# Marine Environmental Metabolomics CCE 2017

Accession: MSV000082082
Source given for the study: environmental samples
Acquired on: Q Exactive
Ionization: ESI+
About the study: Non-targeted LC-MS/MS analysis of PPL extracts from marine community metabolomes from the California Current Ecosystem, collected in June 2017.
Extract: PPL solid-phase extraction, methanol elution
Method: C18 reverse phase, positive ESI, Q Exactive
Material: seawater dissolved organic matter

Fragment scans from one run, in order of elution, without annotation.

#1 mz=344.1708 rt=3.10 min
166.0863,70  202.1228,420  203.1066,67  206.1178,108  214.1071,166  220.1337,140  230.1177,116  248.1283,216  262.1440,315  266.1389,215  276.1229,78  280.1543,506  308.1490,217  326.1600,999

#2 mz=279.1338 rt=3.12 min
124.0759,37  147.0918,613  173.0965,40  176.1072,37  187.1120,33  219.1157,51  233.0817,31  233.1326,61  234.1118,44  247.1080,108  261.1237,225  261.1595,33  262.1078,71  279.1345,999

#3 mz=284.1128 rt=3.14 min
86.0967,33  107.0856,168  133.0648,45  151.0754,79  164.1074,44  192.1022,234  194.1176,36  210.1489,68  220.0969,86  238.1075,251  266.1023,999  266.1460,89  266.1770,79  284.1129,355

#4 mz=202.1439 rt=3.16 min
81.0700,563  84.0444,356  93.0701,383  110.0602,306  121.1014,999  123.1170,311  125.0597,272  148.1124,469  149.0965,561  166.1230,690  167.1071,351  174.0917,588  184.1331,705  202.1437,717

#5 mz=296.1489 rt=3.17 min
105.0700,48  132.0809,57  149.0963,183  160.0759,44  165.0912,199  178.0864,53  191.1068,113  192.1020,119  208.1334,137  223.1331,43  238.1076,126  250.1439,332  254.1385,40  296.1493,999

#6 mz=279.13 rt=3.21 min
147.0918,999  203.1185,79  219.1157,23  233.1319,32  234.1120,24  247.0722,23  247.1078,180  247.1445,22  261.1235,69  279.1341,416

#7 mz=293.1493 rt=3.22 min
124.0760,36  130.0864,141  136.0758,70  138.0913,33  146.0601,40  152.0705,31  231.1503,48  243.1132,56  248.1281,34  261.1237,77  275.1020,69  275.1387,166  276.1234,32  293.1504,999

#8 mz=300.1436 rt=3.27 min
130.0864,244  145.1012,80  173.0964,117  187.1085,88  190.1228,159  201.0912,73  208.0968,84  208.1337,86  218.1179,225  236.1284,999  254.1389,229  264.1234,146  282.0976,89  282.1341,200

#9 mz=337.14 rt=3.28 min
157.1010,72  161.0959,69  227.1066,73  259.1092,211  273.1153,106  277.1184,145  287.1026,77  291.1301,122  301.1121,109  305.1136,223  319.1273,394  319.1652,161  320.1136,104  337.1390,999

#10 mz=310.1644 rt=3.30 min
88.0394,359  132.0809,54  149.0963,96  160.0759,39  165.0912,112  190.1228,32  191.1068,74  192.1021,118  208.1334,65  223.1333,32  232.1336,35  250.1439,166  252.1231,141  310.1646,999

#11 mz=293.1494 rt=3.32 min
124.0758,41  130.0865,312  136.0760,123  233.1312,37  243.1128,37  247.1475,38  248.1278,42  258.1127,44  261.0880,36  261.1235,121  275.1028,67  275.1387,261  276.1230,69  293.1505,999

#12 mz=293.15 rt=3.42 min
159.1174,38  162.0917,43  187.1113,31  205.0977,35  230.1176,33  233.1294,165  234.1127,50  247.1436,44  248.1282,41  261.1235,176  275.1018,44  275.1392,200  276.1230,74  293.1505,999

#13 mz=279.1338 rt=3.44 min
138.0914,57  145.1016,60  154.1596,70  163.0869,751  173.0960,61  202.1225,71  219.1498,114  233.1292,57  247.1078,144  247.1446,588  261.1233,206  261.1598,99  262.1079,78  279.1344,999

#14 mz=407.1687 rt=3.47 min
216.0885,444  227.1068,54  240.0882,318  257.1155,65  272.1147,53  281.1178,55  297.1136,59  300.1088,999  315.1207,117  343.1184,218  361.1325,116  371.1169,57  389.1253,190  389.1761,184

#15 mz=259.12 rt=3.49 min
80.0498,63  86.0967,30  99.0441,24  114.0376,68  123.0804,29  142.0323,999  157.1014,26  170.0274,243  181.0861,24  199.0535,48  213.1286,28  227.0501,33  241.0639,33  241.0974,136

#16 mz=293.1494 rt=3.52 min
84.0810,70  124.0756,30  169.0977,29  201.1237,124  233.1299,93  247.1435,44  248.1281,55  257.1863,85  261.0871,28  261.1241,105  275.1017,49  275.1388,190  276.1234,31  293.1508,999

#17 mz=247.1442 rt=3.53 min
86.0965,21  145.1012,15  146.1177,29  159.0808,17  173.0961,16  186.1153,25  201.0912,18  201.1395,114  203.1548,21  215.0811,15  218.1180,14  229.0966,14  229.1341,424  247.1445,999

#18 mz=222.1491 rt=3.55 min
80.0499,32  99.0442,53  106.0653,54  108.0809,144  122.0966,75  150.0916,273  176.1065,31  179.1070,67  190.0865,38  194.1180,55  194.1541,61  204.1020,35  204.1386,127  222.1494,999

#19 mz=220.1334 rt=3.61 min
91.0544,21  117.0700,102  128.0706,69  143.0856,44  160.1123,999  188.1072,55  192.1017,23  202.1225,36  220.1335,801

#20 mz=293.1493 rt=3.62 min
123.0796,37  136.0759,40  138.0915,37  159.0804,36  163.0870,46  233.1313,44  247.1063,37  247.1428,43  248.1283,118  261.1237,143  275.1009,62  275.1384,158  276.1233,61  293.1509,999

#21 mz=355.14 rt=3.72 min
145.1011,410  159.0805,506  203.1062,577  217.0855,443  231.1001,417  245.1170,654  259.0945,397  273.1121,765  291.1240,912  309.1353,478  319.1192,922  323.1228,526  337.1342,999  355.1428,684

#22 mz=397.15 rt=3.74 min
215.1067,447  227.1071,552  269.1172,622  273.1123,589  287.1279,598  305.1025,458  315.1230,906  333.0977,673  333.1353,931  343.1184,541  351.1465,483  361.1302,846  365.1342,634  379.1462,999

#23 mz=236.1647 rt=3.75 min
96.0808,15  105.0700,93  114.0914,37  152.1069,13  176.1067,15  190.1223,23  190.1591,10  194.1538,11  204.1022,24  208.1701,10  218.0834,11  218.1201,36  218.1542,218  236.1647,999

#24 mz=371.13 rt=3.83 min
163.0757,493  189.0911,484  201.0916,547  215.1067,524  219.1019,467  243.1024,478  247.0954,575  261.1119,701  289.1071,934  293.1003,448  307.1179,999  335.1128,955  353.1220,885  371.1292,693

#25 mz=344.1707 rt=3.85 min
75.0443,103  82.0290,40  91.0543,41  93.0700,583  100.0394,552  111.0805,83  121.1012,370  132.0656,174  146.0449,408  149.0962,32  160.0610,29  178.0712,999  309.0962,32  309.1325,29

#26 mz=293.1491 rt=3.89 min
124.0757,42  136.0757,34  138.0913,48  187.1115,42  201.0901,34  230.1174,62  233.1322,40  247.1428,73  248.1279,51  261.1235,64  275.1003,36  275.1378,172  276.1230,75  293.1497,999

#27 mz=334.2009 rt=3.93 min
124.1121,12  130.0863,22  176.1436,16  182.1172,15  190.1232,9  190.1595,16  234.1496,9  288.1239,11  288.1970,11  302.1058,8  316.1215,17  316.1584,13  316.1910,133  334.2018,999

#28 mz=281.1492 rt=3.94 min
81.0701,283  84.0809,387  95.0855,104  98.0965,153  120.0808,678  127.1231,130  147.1170,116  180.1020,999  221.1306,144  249.1233,128  263.1376,134  264.1223,120  272.1676,107  281.1485,589

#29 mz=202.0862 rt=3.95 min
115.0755,44  143.0727,31  144.0447,22  145.0524,24  160.0759,999  170.0602,102  174.0905,41  184.0760,39  188.0376,155  202.0859,330

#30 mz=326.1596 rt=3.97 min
106.0652,238  166.0864,383  202.1227,615  206.1170,169  212.0918,405  230.1179,213  234.1125,181  248.1275,169  262.1439,666  266.1391,173  280.1539,811  308.1133,261  308.1496,482  326.1615,999

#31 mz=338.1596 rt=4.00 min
88.0394,636  173.0962,419  180.1020,134  200.1066,129  201.0913,158  260.1285,165  278.1393,183  292.1195,158  306.0975,207  306.1339,125  320.1139,269  320.1506,357  321.1454,237  338.1609,999

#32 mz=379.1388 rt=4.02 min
227.1073,171  241.1223,230  269.1180,217  273.1142,164  287.1288,209  301.1104,176  315.1238,351  319.1259,180  333.1361,326  347.1227,291  347.1621,226  361.1362,395  361.1781,221  379.1444,999

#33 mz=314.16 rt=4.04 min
130.0864,151  145.1014,117  159.0808,118  173.0962,206  190.1227,251  201.0911,149  208.0970,148  218.1177,269  236.1283,350  250.1438,999  268.1544,391  278.1385,118  296.1489,354  314.1581,485

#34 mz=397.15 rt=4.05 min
231.1014,450  255.1015,447  273.1123,644  287.1277,663  301.1076,492  315.1228,815  319.1206,435  333.1344,881  343.1185,440  351.1471,519  361.1293,777  365.1335,419  379.1438,865  397.1533,999

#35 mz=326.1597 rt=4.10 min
80.0497,203  140.0707,150  161.0963,145  166.0865,137  175.1121,165  202.1228,230  203.1069,141  207.1384,143  262.1436,228  280.1190,134  280.1539,999  308.1126,186  308.1490,140  326.1602,895

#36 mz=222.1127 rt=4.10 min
134.0600,24  148.0755,37  148.1122,24  149.0961,22  162.0917,18  176.1066,78  177.0911,57  177.1101,19  190.1229,44  194.1177,509  204.1017,77  204.1382,74  205.0864,53  222.1127,999

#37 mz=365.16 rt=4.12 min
157.1017,498  215.1063,421  227.1066,434  255.1382,412  273.1141,466  283.1324,469  301.1077,631  301.1446,588  319.1192,557  329.1407,536  333.1080,636  333.1446,790  347.1173,948  347.1566,999

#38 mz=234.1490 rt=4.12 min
117.0699,108  143.0855,44  160.1122,999  234.1490,668

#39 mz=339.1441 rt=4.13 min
145.1014,458  173.0958,516  187.1115,489  201.0909,553  215.1067,587  229.1223,582  257.1174,572  261.1163,456  275.1283,854  293.1407,452  303.1233,717  307.1284,958  321.1379,999  322.1291,489

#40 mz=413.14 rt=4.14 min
189.0912,513  243.1020,578  271.0968,603  285.1127,660  289.1075,565  303.1226,641  317.1024,635  331.1177,819  335.1133,567  349.1303,999  359.1121,538  377.1204,814  395.1308,719  413.1421,560

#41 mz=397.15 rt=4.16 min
213.0918,476  215.1062,438  227.1070,564  255.1020,504  269.1170,500  273.1125,607  287.1280,651  315.1229,788  319.1211,597  333.1341,946  361.1302,800  365.1328,560  379.1414,999  397.1530,983

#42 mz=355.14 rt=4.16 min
161.0966,485  189.0911,500  203.1065,504  227.1064,488  231.1013,701  245.1166,759  273.1120,817  277.1081,511  291.1233,999  309.1350,562  319.1182,765  323.1239,457  337.1302,914  355.1374,658

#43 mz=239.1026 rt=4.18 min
133.0761,33  147.0554,22  161.0711,264  175.1119,25  179.0821,88  179.1039,25  180.0892,47  189.0665,41  193.0993,48  207.0774,108  207.1134,86  221.0928,110  221.1176,24  239.1030,999

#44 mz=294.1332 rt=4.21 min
88.0395,97  150.0913,94  195.0770,138  202.0865,86  221.1375,92  234.1125,165  248.1275,177  258.1102,117  262.1064,343  266.1147,95  276.0873,104  276.1233,300  276.1960,88  294.1338,999

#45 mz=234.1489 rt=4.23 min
117.0700,71  143.0856,28  157.1010,26  160.1122,842  174.1283,17  188.0030,95  202.1225,50  216.1016,42  216.1379,41  234.1490,999

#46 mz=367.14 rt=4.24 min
162.1028,84  188.0820,261  278.1497,89  303.1228,25  304.1283,23  322.1397,999  349.1323,29

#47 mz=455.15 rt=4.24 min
109.0650,500  213.0913,547  271.0976,553  299.1281,536  327.1224,542  331.1185,586  345.1345,549  359.1133,657  373.1265,754  377.1260,500  391.1415,999  419.1305,711  437.1418,742  447.3486,685

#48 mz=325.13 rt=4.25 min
114.0914,607  131.1180,523  173.0963,555  201.0907,502  215.1062,625  219.1004,518  233.1154,531  243.1018,548  261.1132,804  279.1241,484  289.1082,554  307.1222,799  307.1612,541  325.1336,999

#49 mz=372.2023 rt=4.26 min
88.0395,999  95.0856,351  155.1067,122  175.1119,396  202.1226,181  203.1068,505  207.1379,137  230.1171,103  235.1331,188  262.1438,108  294.1692,171  322.1651,132  337.1281,101  354.1920,870

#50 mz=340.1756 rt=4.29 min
88.0394,230  169.0500,140  202.1224,222  208.1191,190  213.0750,129  230.1179,152  248.1283,414  280.1540,545  294.1345,141  308.1125,147  308.1492,274  322.1293,264  322.1666,130  340.1747,999

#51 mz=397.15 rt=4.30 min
201.0908,381  227.1076,364  245.1173,383  273.1124,501  287.1281,567  301.1074,398  315.1227,650  319.1197,420  333.1345,680  351.1456,410  361.1298,542  365.1334,449  379.1405,755  397.1523,999

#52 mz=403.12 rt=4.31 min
86.0966,26  135.0799,16  137.0594,17  147.0798,21  159.0802,18  161.0957,18  163.0749,16  173.0962,18  189.0905,25  283.0928,16  357.1333,21  385.1276,26  385.1696,23  403.1203,999

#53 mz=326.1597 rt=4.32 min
95.0856,389  119.0856,118  133.1013,125  161.0963,225  175.1119,350  193.1225,218  202.1228,229  203.1068,300  230.1178,131  248.1283,285  266.1390,157  280.1541,536  294.1335,129  326.1599,999

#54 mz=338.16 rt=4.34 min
88.0394,999  145.1011,68  173.0962,262  201.0912,141  260.1290,87  274.1109,74  278.1385,104  292.1195,80  302.1401,84  306.0978,78  306.1349,76  320.1138,111  320.1507,245  338.1602,616

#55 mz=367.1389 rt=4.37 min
201.0912,332  215.1071,388  243.1009,389  257.1176,393  275.1290,319  285.1124,325  303.1235,636  321.1345,392  331.1183,469  331.1547,346  335.1230,419  335.1605,344  349.1311,676  367.1429,999

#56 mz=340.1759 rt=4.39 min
80.0498,103  88.0395,139  166.0864,282  181.1101,113  202.1228,517  206.1177,143  220.1335,137  226.1077,109  230.1176,136  259.0805,99  262.1437,319  280.1543,999  322.1656,149  340.1747,968

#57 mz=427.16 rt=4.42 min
109.0652,522  201.0914,493  285.1116,488  299.1280,620  303.1231,540  313.1071,515  331.1181,570  345.1335,999  349.1311,606  363.1464,713  373.1260,501  391.1402,914  409.1530,721  427.1596,641

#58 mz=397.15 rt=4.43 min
213.0916,364  215.1072,376  227.1067,469  269.1170,403  273.1123,569  287.1278,569  301.1071,450  315.1229,568  319.1194,506  333.1345,661  351.1463,410  361.1296,541  379.1396,819  397.1514,999

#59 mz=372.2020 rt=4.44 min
88.0395,881  95.0857,311  119.0858,127  175.1120,390  202.1229,145  203.1068,503  235.1332,173  291.1226,162  294.1702,177  309.1334,128  322.1648,144  337.1281,245  354.1925,999  355.1388,158

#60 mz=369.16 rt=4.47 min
157.1015,506  203.1066,525  217.0862,499  217.1221,601  227.1079,487  231.1016,573  245.1175,791  259.1325,646  287.1276,999  305.1380,893  333.1340,855  337.1382,649  351.1457,990  369.1580,726

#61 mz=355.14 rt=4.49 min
161.0963,432  189.0908,466  203.1061,524  217.1222,468  231.1015,674  245.1173,704  259.0948,443  273.1123,688  277.1089,441  291.1232,999  309.1348,470  319.1176,659  337.1296,806  355.1381,697

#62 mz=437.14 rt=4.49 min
285.1124,226  299.1283,216  313.1081,202  327.1230,285  345.1361,225  355.1200,242  355.1553,237  373.1270,286  391.1357,202  401.1659,244  405.1270,201  419.1272,445  419.1881,362  437.1447,999

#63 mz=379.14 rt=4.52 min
196.0606,276  241.1221,215  269.1180,237  287.1293,271  315.1237,344  315.1594,235  333.1349,327  343.1185,240  343.1544,225  347.1229,367  347.1608,387  361.1319,477  361.1714,333  379.1413,999

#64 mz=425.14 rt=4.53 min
227.1066,337  229.1228,340  269.1174,354  287.1282,340  315.1234,494  343.1225,457  343.1555,417  361.1277,518  379.1369,369  389.1169,444  389.1672,362  407.1353,502  407.1852,476  425.1426,999

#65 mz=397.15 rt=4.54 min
173.0962,462  227.1073,491  231.1012,456  273.1124,604  287.1276,609  301.1074,442  315.1222,759  319.1187,467  333.1343,841  351.1472,486  361.1292,750  365.1309,484  379.1394,927  397.1493,999

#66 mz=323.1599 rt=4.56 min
84.0446,171  120.0809,999  121.0649,88  131.0493,40  144.0657,55  163.0755,59  180.1021,550  186.0909,46  246.1128,61  259.1318,53  291.1338,65  305.1417,66  306.1331,71  323.1580,144

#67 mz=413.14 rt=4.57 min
215.1075,640  229.1216,576  243.1017,641  261.1119,600  271.0971,634  285.1121,592  289.1079,733  303.1227,751  331.1176,952  331.1540,630  349.1294,999  377.1185,833  395.1306,818  413.1378,746

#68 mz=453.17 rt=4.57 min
100.1122,550  209.1648,564  210.1500,509  241.1230,437  269.1169,434  343.1191,433  357.1342,538  371.1515,652  389.1162,553  389.1673,580  417.1607,524  435.1744,676  435.3315,999  447.3482,515

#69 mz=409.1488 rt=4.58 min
229.1223,238  257.1163,211  285.1125,327  299.1280,300  313.1073,205  317.1400,215  327.1230,317  331.1199,244  345.1351,496  363.1447,286  373.1270,300  377.1312,281  391.1391,538  409.1506,999

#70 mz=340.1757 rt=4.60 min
80.0497,113  88.0394,419  95.0855,219  161.0961,93  175.1118,103  202.1227,416  203.1067,102  220.1333,123  230.1177,125  248.1280,130  262.1435,296  280.1540,656  322.1653,113  340.1759,999

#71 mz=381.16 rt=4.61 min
171.1170,455  187.1114,487  215.1060,479  229.1220,566  257.1177,705  271.1330,613  299.1281,634  303.1238,568  317.1395,938  335.1506,515  345.1342,761  349.1396,559  363.1464,976  381.1570,999

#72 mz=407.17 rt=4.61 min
227.1075,90  255.1378,91  283.1332,80  301.1446,82  315.1240,105  325.1440,110  343.1181,107  343.1567,137  361.1263,91  371.1512,103  375.0612,999  375.1564,118  389.1170,124  389.1659,197

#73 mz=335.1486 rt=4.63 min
157.1014,477  173.0959,678  183.1169,467  187.1117,629  229.1198,701  243.1372,589  258.1127,492  271.1335,797  275.1338,479  289.1457,633  299.1281,478  303.1331,999  317.1079,704  317.1436,870

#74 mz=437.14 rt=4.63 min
241.1218,175  285.1126,167  295.1324,191  355.1552,234  359.1126,187  373.1268,211  373.1705,206  391.1360,197  401.1142,174  401.1674,221  405.1702,216  419.1351,315  419.1849,289  437.1432,999

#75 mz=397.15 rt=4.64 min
227.1077,483  231.1014,481  245.1171,526  255.1016,464  273.1125,734  287.1280,596  301.1075,481  315.1220,720  333.1349,861  351.1454,508  361.1274,680  365.1303,538  379.1382,787  397.1491,999

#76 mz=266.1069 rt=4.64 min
134.0462,30  165.0231,23  182.0497,999  194.0495,26  231.0701,81  248.0965,153  266.1068,571

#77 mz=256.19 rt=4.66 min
81.0701,23  93.0699,30  107.0856,21  122.0601,30  136.0758,55  154.1228,51  164.0708,90  168.1019,24  192.0656,345  196.0969,204  220.1700,61  224.0921,912  238.1804,394  256.1909,999

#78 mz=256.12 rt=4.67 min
81.0700,21  93.0699,31  107.0856,21  122.0601,36  136.0759,59  154.1227,48  164.0707,101  168.1019,30  192.0656,395  196.0969,225  220.1698,61  224.0921,999  238.1803,363  256.1167,54

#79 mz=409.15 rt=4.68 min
215.1071,248  257.1161,280  285.1122,337  299.1279,310  303.1235,249  327.1233,310  331.1198,275  345.1347,454  363.1458,385  373.1246,297  377.1284,311  377.1765,276  391.1393,537  409.1505,999

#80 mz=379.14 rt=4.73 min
227.1066,202  255.1011,205  269.1174,228  273.1127,200  297.1478,195  315.1230,370  315.1590,225  333.1342,230  343.1181,192  347.1211,209  347.1602,242  361.1309,363  361.1687,282  379.1400,999

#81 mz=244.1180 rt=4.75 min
124.0758,101  152.0705,51  156.1021,62  184.0970,469  212.0919,999

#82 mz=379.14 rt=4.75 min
227.1068,260  255.1016,238  273.1130,240  287.1287,312  297.1479,241  315.1233,439  315.1587,248  333.1342,342  343.1536,248  347.1216,253  347.1620,285  361.1306,396  361.1697,370  379.1396,999

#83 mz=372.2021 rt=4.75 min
88.0395,122  175.1116,63  202.1227,402  203.1070,65  206.1178,120  228.1231,199  230.1176,120  234.1488,131  262.1437,443  290.1389,98  294.1695,559  322.1648,140  337.1279,117  354.1918,999

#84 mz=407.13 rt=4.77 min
255.1015,166  283.1330,187  297.1485,156  315.1241,152  325.1434,179  343.1187,162  343.1554,266  361.1290,187  361.1656,190  371.1520,195  375.1555,221  389.1155,225  389.1667,293  407.1334,999

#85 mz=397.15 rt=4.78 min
189.0910,349  245.1171,425  273.1124,518  287.1282,408  301.1071,348  315.1226,470  315.1586,338  319.1192,470  333.1339,640  351.1449,342  361.1265,410  365.1301,364  379.1395,497  397.1489,999

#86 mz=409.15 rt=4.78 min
257.1179,212  285.1128,209  299.1279,264  303.1242,219  313.1068,247  317.1048,200  327.1232,211  331.1190,319  345.1354,379  363.1446,289  373.1260,285  377.1294,245  391.1370,479  409.1507,999

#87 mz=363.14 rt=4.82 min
157.1012,409  171.1167,386  229.1225,398  257.1152,441  271.1339,525  285.1131,459  299.1286,652  299.1652,439  303.1281,462  317.1395,887  327.1236,491  331.1273,733  345.1364,999  345.1740,575

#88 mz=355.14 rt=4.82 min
187.1119,559  189.0912,580  203.1065,772  231.1020,797  245.1173,702  249.1100,551  259.0954,603  273.1124,709  273.1442,539  277.1075,669  291.1232,999  309.1346,580  319.1177,883  337.1292,940

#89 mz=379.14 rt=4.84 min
227.1067,238  269.1177,237  287.1302,283  297.1486,215  315.1240,373  315.1596,221  329.1484,254  333.1339,319  343.1558,226  347.1211,292  347.1617,422  361.1303,427  361.1698,448  379.1396,999

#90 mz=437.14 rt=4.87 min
215.1070,161  227.1072,161  281.1169,154  295.1329,163  309.1482,160  341.1396,185  355.1588,165  359.1107,152  373.1253,178  401.1655,244  405.1693,182  419.1336,225  419.1836,267  437.1432,999

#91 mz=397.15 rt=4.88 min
185.0965,389  203.1067,399  213.0919,398  227.1071,434  273.1120,597  287.1280,500  301.1075,548  315.1221,459  319.1190,464  333.1336,773  361.1246,515  365.1299,434  379.1374,784  397.1474,999
